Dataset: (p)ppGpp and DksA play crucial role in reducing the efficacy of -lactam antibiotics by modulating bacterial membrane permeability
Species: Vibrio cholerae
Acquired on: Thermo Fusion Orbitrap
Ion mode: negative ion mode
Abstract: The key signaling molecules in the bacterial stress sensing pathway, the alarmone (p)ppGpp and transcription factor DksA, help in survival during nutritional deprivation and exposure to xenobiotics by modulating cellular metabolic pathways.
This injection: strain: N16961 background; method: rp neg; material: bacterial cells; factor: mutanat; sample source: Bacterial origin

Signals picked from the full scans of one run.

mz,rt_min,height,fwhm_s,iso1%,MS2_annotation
145.9307,0.49,1.5e5,12,-,
225.8974,0.49,7.4e4,11,-,
117.9285,0.49,6.7e4,14,-,
252.9164,0.49,3.6e4,12,-,
158.9784,0.52,1.0e6,7,12,
174.9560,0.52,4.1e5,7,3,
130.9835,0.52,1.7e5,7,-,
175.9686,0.52,1.2e5,5,-,
275.9062,0.52,9.0e4,5,-,
115.9206,0.52,7.0e4,9,-,
215.8685,0.52,6.6e4,7,-,
148.9496,0.52,6.1e4,5,-,
304.9091,0.52,5.5e4,5,-,
191.9462,0.52,4.6e4,7,-,
173.9261,0.52,3.6e4,7,-,
303.9138,0.52,3.6e4,14,-,
338.9890,0.55,9.8e5,5,-,C6H13O12P2-
226.9661,0.55,3.7e5,5,-,
129.9756,0.55,2.9e5,7,-,
242.9437,0.55,1.1e5,5,-,
371.9012,0.55,9.3e4,5,-,
394.8910,0.55,8.4e4,7,-,
112.9854,0.58,8.7e6,7,-,
180.9730,0.58,1.6e6,7,-,
128.9594,0.58,1.0e5,7,-,
102.9566,0.61,3.7e6,5,-,
104.9537,0.61,1.3e6,5,-,
164.9569,0.61,3.1e5,7,-,
118.9307,0.61,6.6e4,7,-,
92.9279,0.64,7.3e6,5,-,
94.9249,0.64,4.8e6,5,-,
152.8836,0.64,1.1e6,5,-,
150.8865,0.64,1.1e6,5,-,
96.9219,0.64,8.0e5,5,-,
108.9018,0.64,4.1e5,5,-,
154.8806,0.64,3.7e5,5,-,
110.8988,0.64,2.7e5,5,-,
154.9281,0.67,1.1e6,7,-,
212.8869,0.67,4.7e5,7,-,
156.9252,0.67,3.3e5,7,-,
214.8839,0.67,3.0e5,7,-,
272.0073,0.67,2.5e5,5,-,
316.9811,0.67,1.5e5,7,-,
286.9705,0.67,1.3e5,9,-,
228.9651,0.67,9.5e4,7,-,
226.9494,0.67,9.1e4,7,-,
274.0044,0.67,7.6e4,5,-,
136.9175,0.67,6.2e4,7,-,
274.8871,0.67,5.0e4,11,-,
170.9021,0.67,4.9e4,7,-,
286.9237,0.67,4.2e4,9,-,
318.9783,0.67,4.2e4,7,-,
80.9747,0.70,2.7e6,7,1,
96.9694,0.70,2.0e6,11,-,H2O4P-
204.0044,0.70,1.6e6,5,-,
214.0486,0.70,1.5e6,7,-,C5H13NO6P-
229.0119,0.70,1.4e6,9,6,C5H10O8P-
259.0226,0.70,1.2e6,9,7,
171.0063,0.70,9.0e5,9,-,
266.0048,0.70,8.3e5,5,-,
132.9462,0.70,6.5e5,7,-,
168.9907,0.70,6.0e5,9,3,
206.0015,0.70,5.4e5,5,-,
162.8390,0.70,2.9e5,19,-,
160.8419,0.70,2.8e5,19,-,
134.9432,0.70,2.2e5,9,-,
78.9589,0.70,2.0e5,11,-,
172.8425,0.70,1.5e5,5,-,
174.8395,0.70,1.3e5,7,-,
216.9285,0.70,1.2e5,9,-,
257.8112,0.70,1.1e5,7,-,
168.0277,0.70,1.1e5,5,-,
289.0332,0.70,7.9e4,9,-,
365.0022,0.70,6.9e4,9,-,
145.0618,0.70,5.1e4,5,-,
132.0301,0.70,4.2e4,5,-,
176.8365,0.70,4.1e4,5,-,
288.9497,0.70,3.8e4,5,-,
146.0458,0.73,1.7e7,5,5,C5H8NO4-
197.8080,0.73,4.5e6,12,-,
195.8112,0.73,3.5e6,12,-,
245.0433,0.73,3.3e6,7,7,C6H14O8P-
199.8050,0.73,2.2e6,11,2,
128.0352,0.73,1.2e6,7,-,
244.0229,0.73,7.3e5,5,-,C5H11NO8P-
215.0328,0.73,7.1e5,7,-,
102.0559,0.73,5.5e5,5,-,
237.0617,0.73,4.9e5,7,-,C8H13O8-
313.0444,0.73,4.3e5,7,10,
194.9466,0.73,3.0e5,7,-,
300.0491,0.73,2.5e5,7,-,
217.0299,0.73,2.5e5,7,-,
193.8156,0.73,2.1e5,11,-,
176.9359,0.73,1.5e5,7,-,
259.8083,0.73,1.1e5,7,-,
326.9890,0.73,1.1e5,7,-,
356.9995,0.73,9.7e4,7,-,
198.8084,0.73,9.5e4,11,-,
266.9678,0.73,8.6e4,7,-,
270.9108,0.73,8.4e4,5,-,
196.8114,0.73,7.8e4,11,-,
152.9957,0.73,7.7e4,7,-,
142.9750,0.73,5.3e4,18,-,
272.9079,0.73,5.1e4,5,-,
211.0014,0.73,4.0e4,7,-,
221.8344,0.73,3.7e4,9,-,
203.7991,0.73,3.6e4,11,-,
213.0170,0.76,5.5e5,7,-,C5H10O7P-
389.1680,0.76,2.4e5,5,-,C15H25N4O8-
290.0996,0.76,2.3e5,5,-,
565.0480,0.76,1.8e5,14,18,Uridine diphosphate glucose; C15H24N2O17P2 [M-H]-
185.0222,0.76,1.0e5,5,-,
179.0561,0.76,6.7e4,7,-,
377.0859,0.79,2.0e6,7,13,
606.0747,0.79,1.0e6,12,18,
256.0595,0.79,7.0e5,9,8,
233.0780,0.79,6.0e5,7,8,
177.0404,0.79,3.8e5,7,-,2-keto-3-deoxy-d-gluconic acid; C6H10O6 [M-H]-
439.0860,0.79,1.8e5,7,14,
435.0428,0.79,6.9e4,9,-,
437.0416,0.79,4.9e4,5,-,
601.1395,0.79,4.2e4,5,-,
323.0288,0.82,1.7e6,7,9,
387.1146,0.82,1.3e6,7,14,
322.0448,0.82,1.1e6,5,9,
558.0646,0.82,5.4e5,7,17,C15H22N5O14P2-
341.1091,0.82,3.4e5,7,-,
549.1676,0.82,2.7e5,5,22,
460.2052,0.82,2.4e5,5,21,C18H30N5O9-
266.0883,0.82,1.5e5,7,-,
304.1153,0.82,9.6e4,5,11,
711.2206,0.82,7.2e4,7,31,
220.0828,0.82,6.8e4,7,-,
404.1048,0.82,6.4e4,7,-,
105.0192,0.82,5.9e4,7,-,
119.0348,0.82,4.6e4,7,-,
203.0822,0.82,4.4e4,12,-,
445.0733,0.82,4.2e4,7,-,
482.1024,0.82,4.2e4,5,-,
455.1021,0.82,4.1e4,7,-,
426.0225,0.82,4.0e4,12,-,
217.0831,0.82,3.8e4,5,-,
459.0452,0.82,3.7e4,7,-,
125.8731,0.82,3.7e4,16,-,
205.8397,0.85,2.8e5,19,2,
87.0086,0.85,1.5e5,23,-,
225.8974,0.85,9.4e4,85,-,
209.8338,0.85,9.3e4,19,-,
247.0937,0.85,7.5e4,7,-,
215.8685,0.85,7.4e4,191,-,
163.8469,0.85,4.4e4,18,-,
161.8498,0.85,3.8e4,25,-,
122.0246,0.85,3.6e4,19,-,
224.8270,0.85,3.6e4,18,-,
155.0097,0.88,2.6e5,7,6,C5H3N2O4-
111.0198,0.88,1.6e5,16,-,
293.8560,0.88,8.8e4,11,-,
275.0887,0.88,6.9e4,11,-,
192.9699,0.88,5.3e4,9,-,
133.0141,0.91,4.7e6,11,4,C4H5O5-
257.8792,0.91,2.3e5,9,4,
289.0179,0.91,1.6e5,11,-,
190.9729,0.91,1.6e5,11,-,
221.9025,0.91,1.5e5,12,-,
96.9599,0.91,8.3e4,16,-,
295.8530,0.91,7.5e4,9,-,
223.8995,0.91,4.0e4,12,-,
71.0137,0.91,4.0e4,11,-,
338.9889,0.94,4.1e5,55,8,C6H13O12P2-
257.8193,0.94,2.7e5,18,-,
255.8222,0.94,2.6e5,16,-,
259.8163,0.94,9.6e4,16,-,
93.0077,0.94,3.9e4,18,-,
115.0035,0.97,4.2e5,11,4,
231.9317,0.97,1.7e5,50,5,
201.0017,0.97,7.3e4,12,-,
217.9919,0.97,7.2e4,12,-,
232.9394,0.97,5.7e4,11,-,
187.9415,0.97,5.1e4,14,-,
457.0504,1.00,4.3e4,12,-,
222.9837,1.00,4.1e4,12,-,
460.2052,1.03,1.5e5,9,21,C18H30N5O9-
112.9854,1.05,9.5e5,18,-,
116.9284,1.08,4.9e5,189,-,
117.9285,1.08,5.5e4,71,-,
102.9566,1.08,5.4e4,27,-,
189.8580,1.08,5.1e4,25,-,
146.9232,1.08,4.7e4,23,-,
337.0557,1.08,4.0e4,7,-,
164.9569,1.08,3.8e4,35,-,
306.0499,1.11,4.2e4,9,-,
119.9468,1.11,3.6e4,97,-,
347.0400,1.14,3.4e5,11,11,Inosine-5'-monophosphate; C10H13N4O8P [M-H]-
134.0471,1.14,3.9e4,115,-,
243.0624,1.14,3.8e4,12,-,
346.0560,1.17,1.8e6,16,11,
150.0420,1.17,7.8e5,9,5,C5H4N5O-
362.0509,1.17,6.0e5,9,11,
414.0435,1.17,1.0e5,16,11,C11H14N5NaO9P-
247.0937,1.17,9.8e4,14,-,C9H15N2O6-
